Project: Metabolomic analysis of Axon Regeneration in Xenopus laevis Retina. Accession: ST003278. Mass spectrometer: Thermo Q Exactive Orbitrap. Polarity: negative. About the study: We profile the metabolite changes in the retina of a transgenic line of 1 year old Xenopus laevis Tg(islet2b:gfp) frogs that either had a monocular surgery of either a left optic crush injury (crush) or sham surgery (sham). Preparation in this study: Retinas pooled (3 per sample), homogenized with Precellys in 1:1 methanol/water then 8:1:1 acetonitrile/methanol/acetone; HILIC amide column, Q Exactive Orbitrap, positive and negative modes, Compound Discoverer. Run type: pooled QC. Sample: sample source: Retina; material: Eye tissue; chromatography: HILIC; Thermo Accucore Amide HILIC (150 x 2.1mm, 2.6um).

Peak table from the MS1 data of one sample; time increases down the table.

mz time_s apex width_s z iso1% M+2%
188.894 83 3.8e4 4 - - -
210.867 83 3.7e4 15 - - -
159.886 83 3.5e4 21 - - -
195.905 83 3.3e4 17 - - -
197.963 83 3.1e4 5 - - -
237.886 83 3.0e4 8 - - -
316.948 83 2.5e4 6 - - -
119.946 83 2.5e4 4 - - -
122.893 83 2.4e4 18 - - -
292.896 83 2.3e4 4 - - -
223.912 83 1.8e4 12 - - -
258.916 83 1.7e4 4 - - -
121.943 83 1.1e4 14 - - -
267.813 83 1.1e4 13 - - -
149.912 83 1.1e4 16 - - -
172.091 83 1.0e4 8 - - -
170.883 83 9.7e3 19 - - -
124.890 83 9.5e3 16 - - -
103.919 83 8.3e3 12 - - -
184.902 83 8.2e3 6 - - -
246.895 83 6.5e3 10 - - -
316.727 83 6.3e3 12 - - -
278.134 83 6.3e3 19 - - -
228.846 83 5.2e3 12 - - -
163.872 83 5.0e3 23 - - -
222.913 83 4.7e3 20 - - -
186.103 87 5.8e4 15 - - -
172.083 87 1.2e4 19 - - -
156.056 87 1.0e4 17 - - -
241.892 87 9.8e3 23 - - -
286.089 87 7.9e3 16 - - -
234.855 87 7.8e3 25 - - -
241.893 87 7.3e3 6 - - -
247.833 87 6.6e3 13 - - -
195.805 87 6.3e3 14 - - -
235.090 87 6.2e3 9 - - -
131.034 87 5.7e3 12 - - -
315.116 87 4.6e3 14 - - -
182.892 87 4.0e3 23 - - -
145.861 87 3.7e3 17 - - -
175.980 88 1.1e4 19 - - -
124.983 88 7.6e3 23 - - -
165.018 88 4.3e3 23 - - -
68.994 89 7.7e4 19 - - -
251.846 89 5.7e4 13 - - -
197.812 89 1.8e4 9 - - -
220.834 89 1.7e4 16 - - -
211.946 89 1.7e4 16 - - -
156.056 89 1.4e4 3 - - -
176.836 89 1.0e4 13 - - -
253.843 89 9.7e3 13 - - -
245.903 89 9.6e3 16 - - -
241.906 89 7.3e3 10 - - -
231.810 89 5.8e3 15 - - -
126.904 89 5.1e3 9 - - -
301.100 89 4.4e3 28 - - -
269.906 89 4.0e3 9 - - -
196.811 90 5.2e4 16 - - -
102.956 91 1.9e4 9 - - -
242.896 91 1.8e4 17 - - -
276.868 91 1.5e4 16 - - -
214.887 91 9.3e3 12 - - -
226.909 91 9.3e3 10 - - -
242.887 91 7.9e3 16 - - -
171.870 91 4.0e3 9 - - -
82.971 92 6.4e4 12 - - -
135.004 92 2.0e4 6 - - -
244.897 92 1.2e4 16 - - -
87.719 92 8.5e3 13 - - -
246.895 92 7.8e3 6 - - -
177.012 92 6.9e3 8 - - -
87.718 92 6.4e3 10 - - -
179.879 92 6.2e3 7 - - -
217.874 92 5.5e3 19 - - -
231.829 92 5.4e3 12 - - -
215.884 92 5.4e3 20 - - -
789.444 92 5.2e3 16 - - -
278.865 92 5.1e3 13 - - -
87.716 92 4.7e3 17 - - -
636.369 92 4.6e3 10 - - -
186.103 93 8.1e4 15 - - -
173.084 93 4.2e4 15 - - -
168.886 93 3.5e4 28 - - -
594.322 93 3.4e4 34 1 40 -
172.083 93 2.2e4 12 - - -
172.091 93 2.2e4 27 - - -
214.874 93 1.1e4 19 - - -
163.881 93 5.1e3 23 - - -
195.816 93 4.2e3 14 - - -
213.916 94 3.0e4 16 - - -
172.083 94 1.8e4 14 - - -
179.862 94 6.3e3 49 - - -
249.892 94 5.9e3 18 - - -
789.457 94 4.7e3 15 - - -
145.050 94 4.5e3 21 - - -
276.779 94 4.5e3 8 - - -
186.897 95 8.5e4 14 - - -
164.835 95 7.9e4 10 - - -
158.978 95 5.1e4 4 - - -
137.008 95 4.4e4 4 - - -
128.958 95 3.4e4 4 - - -
142.896 95 3.4e4 16 - - -
146.938 95 3.3e4 4 - - -
161.875 95 2.4e4 17 - - -
247.892 95 2.0e4 16 - - -
199.886 95 1.9e4 16 - - -
206.921 95 1.9e4 4 - - -
186.863 95 1.7e4 4 - - -
228.821 95 1.1e4 17 - - -
218.881 95 9.3e3 19 - - -
239.760 95 8.7e3 15 - - -
529.642 95 7.8e3 16 - - -
189.864 95 6.6e3 12 - - -
267.874 95 6.2e3 36 - - -
154.923 95 6.0e3 6 - - -
247.853 95 4.7e3 19 - - -
218.875 95 4.6e3 13 - - -
271.743 96 4.4e3 8 - - -
113.988 97 5.6e4 4 - - -
144.991 98 3.2e4 23 - - -
158.870 98 8.3e3 9 - - -
214.885 99 1.2e4 13 - - -
382.164 99 7.3e3 12 - - -
91.004 102 3.0e4 7 - - -
155.870 102 8.1e3 8 - - -
748.358 102 7.2e3 22 - - -
87.719 102 5.8e3 9 - - -
252.916 102 5.3e3 31 - - -
158.978 104 8.6e4 5 - - -
298.943 104 7.2e4 7 - - -
257.819 104 7.0e4 5 - - -
68.994 104 6.9e4 5 - - -
328.128 104 6.9e4 7 1 13 -
209.833 104 6.6e4 4 - - -
255.822 104 6.5e4 5 - - -
222.811 104 6.3e4 5 - - -
248.960 104 5.9e4 4 - - -
142.896 104 5.3e4 13 - - -
170.870 104 5.1e4 5 - - -
128.959 104 5.1e4 4 - - -
141.867 104 4.7e4 5 - - -
91.004 104 4.4e4 5 - - -
277.131 104 4.3e4 23 - - -
178.977 104 4.1e4 17 - - -
314.112 104 4.0e4 8 - - -
158.846 104 3.9e4 5 - - -
263.115 104 3.8e4 7 - - -
372.130 104 3.6e4 7 1 19 -
249.099 104 3.4e4 22 - - -
138.005 104 3.3e4 47 - - -
143.864 104 3.3e4 5 - - -
119.946 104 3.1e4 4 - - -
175.968 104 2.7e4 8 - - -
259.816 104 2.4e4 6 - - -
236.081 104 2.3e4 9 - - -
206.921 104 2.3e4 5 - - -
265.877 104 2.2e4 22 - - -
186.863 104 2.2e4 5 - - -
241.758 104 2.2e4 5 - - -
275.824 104 2.1e4 5 - - -
243.755 104 2.0e4 5 - - -
210.949 104 2.0e4 4 - - -
316.948 104 2.0e4 4 - - -
309.958 104 2.0e4 5 - - -
273.827 104 1.9e4 5 - - -
232.858 104 1.9e4 5 - - -
166.832 104 1.8e4 7 - - -
213.916 104 1.8e4 6 - - -
308.171 104 1.8e4 5 - - -
118.013 104 1.8e4 9 - - -
160.022 104 1.8e4 4 - - -
199.799 104 1.7e4 5 - - -
378.150 104 1.7e4 6 - - -
339.200 104 1.6e4 4 - - -
91.011 104 1.6e4 8 - - -
111.019 104 1.5e4 6 - - -
201.122 104 1.5e4 9 - - -
90.993 104 1.5e4 6 - - -
239.760 104 1.5e4 5 - - -
192.958 104 1.5e4 6 - - -
265.951 104 1.5e4 9 - - -
196.892 104 1.5e4 5 - - -
170.943 104 1.4e4 7 - - -
188.932 104 1.4e4 7 - - -
90.979 104 1.4e4 8 - - -
231.931 104 1.3e4 10 - - -
436.071 104 1.3e4 5 - - -
196.946 104 1.3e4 9 - - -
161.884 104 1.3e4 5 - - -
169.873 104 1.2e4 5 - - -
389.120 104 1.2e4 5 - - -
161.864 104 1.2e4 5 - - -
203.844 104 1.2e4 10 - - -
161.849 104 1.1e4 4 - - -
216.821 104 1.1e4 6 - - -
179.841 104 1.1e4 5 - - -
177.844 104 1.1e4 8 - - -
384.936 104 1.1e4 8 - - -
245.836 104 1.1e4 7 - - -
281.126 104 1.1e4 7 - - -
148.949 104 1.0e4 7 - - -
178.833 104 9.9e3 5 - - -
90.994 104 9.8e3 8 - - -
211.916 104 9.5e3 5 - - -
115.002 104 9.1e3 7 - - -
362.102 104 8.9e3 7 - - -
437.023 104 8.8e3 5 - - -
275.906 104 8.4e3 5 - - -
181.899 104 8.3e3 7 - - -
121.943 104 7.8e3 9 - - -
133.991 104 7.7e3 9 - - -
153.899 104 7.5e3 9 - - -
188.857 104 7.0e3 15 - - -
220.098 104 6.9e3 13 - - -
172.064 104 6.3e3 13 - - -
194.924 104 6.0e3 19 - - -
382.100 104 5.9e3 5 - - -
159.844 104 5.8e3 9 - - -
515.051 104 5.0e3 8 - - -
245.947 104 4.7e3 13 - - -
189.931 105 7.6e4 5 - - -
173.084 105 7.2e4 7 - - -
180.899 105 5.2e4 5 - - -
105.959 105 3.8e4 10 - - -
146.938 105 3.4e4 4 - - -
172.091 105 3.3e4 6 - - -
161.875 105 3.0e4 5 - - -
172.084 105 2.4e4 6 - - -
135.075 105 2.0e4 7 - - -
182.896 105 1.5e4 5 - - -
145.941 105 1.5e4 5 - - -
258.916 105 1.2e4 8 - - -
231.071 105 1.2e4 7 - - -
408.179 105 1.1e4 7 - - -
129.055 105 9.8e3 8 - - -
332.123 105 8.9e3 36 - - -
171.870 105 6.0e3 10 - - -
336.859 105 6.0e3 12 - - -
310.733 106 3.1e4 20 - - -
433.236 106 7.4e3 8 - - -
87.719 106 7.1e3 13 - - -
87.721 106 6.5e3 13 - - -
335.862 106 5.1e3 8 - - -
305.963 110 4.0e4 4 - - -
229.791 110 2.1e4 34 - - -
222.803 110 1.0e4 40 - - -
789.517 110 7.7e3 7 - - -
87.723 110 5.7e3 4 - - -
87.723 110 4.9e3 17 - - -
308.981 110 4.0e3 9 - - -
252.108 110 3.9e3 7 - - -
91.876 110 3.6e3 19 - - -
137.008 111 5.5e4 4 - - -
112.988 112 5.2e3 10 - - -
237.795 112 4.0e3 9 - - -
105.959 113 2.1e4 6 - - -
286.072 113 6.0e3 9 - - -
220.099 113 3.7e3 13 - - -
224.999 113 3.7e3 23 - - -
156.056 114 1.4e4 10 - - -
636.369 114 4.7e3 13 - - -
285.708 115 2.4e4 5 - - -
312.731 116 4.0e4 21 - - -
172.083 116 2.9e4 17 - - -
316.726 116 1.3e4 16 - - -
222.797 116 4.3e3 10 - - -
123.901 117 7.6e4 8 - - -
158.870 117 1.1e4 20 - - -
177.865 117 1.1e4 54 - - -
167.836 117 9.9e3 28 - - -
169.833 117 8.7e3 22 - - -
194.855 117 3.8e3 14 - - -
145.050 118 6.1e3 22 - - -
160.867 118 5.1e3 24 - - -
218.088 118 4.1e3 12 - - -
189.931 119 7.6e4 5 - - -
128.958 119 7.2e4 4 - - -
146.965 119 6.8e4 4 - - -
158.978 119 5.5e4 8 - - -
325.184 119 4.5e4 4 1 17 -
185.865 119 3.7e4 9 - - -
316.948 119 3.6e4 6 - - -
146.938 119 3.4e4 7 - - -
311.169 119 3.0e4 4 - - -
172.867 119 3.0e4 7 - - -
179.902 119 2.8e4 8 - - -
207.918 119 2.7e4 4 - - -
102.956 119 2.6e4 4 - - -
196.946 119 2.4e4 6 - - -
197.963 119 2.4e4 5 - - -
119.946 119 2.3e4 4 - - -
339.200 119 2.3e4 4 - - -
258.916 119 2.2e4 4 - - -
384.935 119 2.2e4 6 - - -
192.928 119 1.8e4 7 - - -
264.934 119 1.6e4 7 - - -
297.153 119 1.6e4 5 - - -
152.924 119 1.5e4 14 - - -
257.919 119 1.4e4 5 - - -
170.943 119 1.4e4 10 - - -
145.949 119 1.3e4 4 - - -
175.968 119 1.3e4 5 - - -
146.891 119 1.3e4 8 - - -
104.953 119 1.3e4 7 - - -
126.880 119 1.2e4 4 - - -
156.996 119 1.2e4 7 - - -
145.941 119 1.2e4 10 - - -
368.084 119 1.2e4 8 - - -
181.899 119 1.1e4 5 - - -
332.922 119 1.0e4 7 - - -
87.720 119 9.1e3 9 - - -
190.957 119 8.9e3 8 - - -
191.931 119 8.1e3 5 - - -
226.966 119 6.8e3 9 - - -
174.955 119 6.0e3 12 - - -
240.855 119 5.9e3 14 - - -
336.859 119 5.7e3 8 - - -
214.832 119 5.1e3 18 - - -
161.884 119 4.6e3 8 - - -
130.983 119 4.6e3 9 - - -
172.940 119 4.4e3 20 - - -
303.913 119 4.0e3 18 - - -
125.899 120 4.5e4 27 - - -
142.896 120 4.3e4 7 - - -
248.802 120 4.0e4 35 - - -
178.976 120 4.0e4 15 - - -
307.961 120 3.1e4 13 - - -
314.729 120 2.7e4 29 - - -
125.898 120 2.6e4 18 - - -
105.959 120 2.6e4 6 - - -
82.953 120 2.1e4 7 - - -
127.896 120 1.9e4 10 - - -
352.073 120 1.7e4 9 - - -
156.056 120 1.4e4 5 - - -
169.873 120 1.1e4 7 - - -
472.038 120 6.4e3 7 - - -
172.065 120 5.6e3 15 - - -
306.967 120 4.9e3 12 - - -
201.821 121 7.7e4 4 - - -
173.084 121 4.9e4 12 - - -
148.906 121 1.1e4 18 - - -
278.711 121 9.9e3 6 - - -
250.800 121 8.3e3 38 - - -
269.811 121 6.2e3 21 - - -
220.099 121 4.8e3 12 - - -
335.738 121 4.3e3 5 - - -
373.010 121 3.9e3 31 - - -
200.871 121 3.7e3 21 - - -
276.714 122 1.2e4 6 - - -
100.903 122 5.7e3 17 - - -
354.683 122 4.9e3 7 - - -
220.766 123 7.1e4 4 - - -
172.084 123 3.4e4 4 - - -
258.829 123 7.2e3 17 - - -
233.931 123 5.2e3 10 - - -
280.709 123 5.2e3 16 - - -
451.039 123 4.3e3 6 - - -
496.109 123 3.8e3 6 - - -
68.994 124 7.2e4 10 - - -
210.900 124 4.6e3 18 - - -
138.859 127 5.2e4 6 - - -
112.982 127 2.0e4 4 - - -
260.827 127 8.1e3 9 - - -
268.753 127 7.3e3 18 - - -
233.827 127 7.2e3 37 - - -
331.655 127 5.7e3 12 - - -
229.815 127 4.0e3 7 - - -
82.971 128 8.3e4 14 - - -
187.894 128 9.2e3 27 - - -
191.854 131 2.3e4 4 - - -
156.056 131 1.9e4 6 - - -
245.752 132 7.3e4 17 - - -
285.708 132 5.1e4 16 - - -
287.705 132 4.7e4 13 - - -
258.985 132 2.0e4 122 - - -
289.703 132 2.0e4 13 - - -
237.765 132 1.7e4 16 - - -
387.026 132 1.5e4 69 - - -
264.764 132 1.1e4 19 - - -
247.749 132 7.4e3 17 - - -
288.087 132 7.0e3 8 - - -
268.777 132 6.3e3 7 - - -
266.779 132 6.1e3 6 - - -
329.657 132 5.4e3 9 - - -
204.791 133 8.6e4 8 - - -
311.698 133 8.5e4 12 - - -
313.696 133 8.0e4 12 - - -
158.978 133 7.4e4 6 1 17 12
226.761 133 7.4e4 8 - - -
252.014 133 7.2e4 8 1 10 90
164.004 133 6.8e4 5 - - -
233.808 133 6.8e4 7 - - -
227.793 133 6.8e4 9 - - -
231.810 133 6.3e4 13 - - -
180.899 133 6.2e4 5 - - -
328.128 133 6.1e4 8 - - -
208.786 133 5.8e4 8 - - -
125.899 133 5.4e4 7 1 11 41
172.083 133 5.3e4 5 - - -
137.008 133 5.1e4 4 - - -
